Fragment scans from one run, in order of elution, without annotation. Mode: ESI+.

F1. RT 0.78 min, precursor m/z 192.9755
m/z (Th), RA
107.9583, 0.47
108.9622, 0.16
109.9540, 0.06
123.9632, 0.07
125.9749, 0.19
146.9506, 0.11
146.9819, 0.09
151.9509, 0.19
167.9655, 0.08
169.9625, 1.00
170.9655, 0.25
171.9648, 0.13
186.9324, 0.09
187.9670, 0.13

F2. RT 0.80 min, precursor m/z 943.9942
m/z (Th), RA
341.2271, 0.03
445.0938, 0.01
463.0782, 0.03
638.9247, 0.02
804.7136, 0.03
834.7528, 0.03
943.9893, 1.00

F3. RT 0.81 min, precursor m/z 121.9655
m/z (Th), RA
80.0102, 0.05
81.9534, 0.24
121.9645, 1.00

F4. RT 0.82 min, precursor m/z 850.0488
m/z (Th), RA
212.9138, 0.04
234.9678, 0.03
288.0095, 0.03
299.9400, 0.03
317.9378, 0.03
411.9344, 0.05
483.0781, 0.04
563.9570, 0.05
655.9925, 0.05
675.9809, 0.12
695.9978, 0.05
808.0023, 1.00
809.0074, 0.21
850.0442, 0.33

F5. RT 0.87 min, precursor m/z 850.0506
m/z (Th), RA
229.9348, 0.04
245.9373, 0.08
250.9167, 0.04
299.9210, 0.06
319.9365, 0.09
451.9494, 0.07
543.9511, 0.07
563.9631, 0.08
655.9622, 0.06
675.9859, 0.17
695.9993, 0.05
807.9987, 1.00
809.0084, 0.14
850.0541, 0.45

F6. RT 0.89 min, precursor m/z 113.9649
m/z (Th), RA
90.9486, 0.53
92.0016, 1.00
97.0654, 0.92

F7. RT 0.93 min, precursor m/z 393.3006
m/z (Th), RA
149.0290, 0.14
167.0320, 0.10
219.0230, 0.10
227.1992, 0.11
239.0702, 0.12
274.8753, 0.14
275.1603, 0.11
329.1701, 0.11
345.1899, 0.11
347.1772, 0.11
364.9007, 0.11
370.1934, 0.17
390.4331, 0.12
393.2971, 1.00

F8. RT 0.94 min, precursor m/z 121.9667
m/z (Th), RA
82.0262, 0.12
98.9920, 0.12
103.9573, 0.14
121.9673, 1.00

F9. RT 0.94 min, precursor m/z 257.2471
m/z (Th), RA
95.0839, 0.05
137.1312, 0.07
162.9895, 0.16
181.1190, 0.25
181.1593, 0.13
196.1532, 0.18
216.0679, 0.14
223.0947, 0.05
232.9311, 0.16
234.0472, 0.05
242.1055, 0.14
246.9234, 0.10
257.2491, 1.00

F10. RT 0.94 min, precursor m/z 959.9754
m/z (Th), RA
355.9133, 0.25
357.9012, 0.16
449.7855, 0.26
451.9418, 0.10
480.4767, 0.30
486.8128, 0.18
657.9839, 0.20
713.9416, 0.11
714.8635, 0.13
756.1425, 0.10
826.0072, 0.25
957.9934, 0.67
958.0933, 0.17
959.9698, 1.00

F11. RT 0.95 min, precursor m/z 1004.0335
m/z (Th), RA
82.0686, 0.06
83.0631, 0.07
84.0789, 0.05
287.9949, 0.04
472.9356, 0.04
565.9438, 0.07
603.9221, 0.06
789.9971, 0.06
876.9163, 0.05
922.0058, 0.04
943.9998, 1.00
945.0031, 0.25
1001.9604, 0.06
1002.4542, 0.04

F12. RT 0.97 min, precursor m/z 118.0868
m/z (Th), RA
90.9484, 0.14
94.0357, 0.34
118.0858, 1.00

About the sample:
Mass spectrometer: maXis
Run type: blank
Dataset: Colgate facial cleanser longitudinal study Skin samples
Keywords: Facial cleanser, skin, temporal
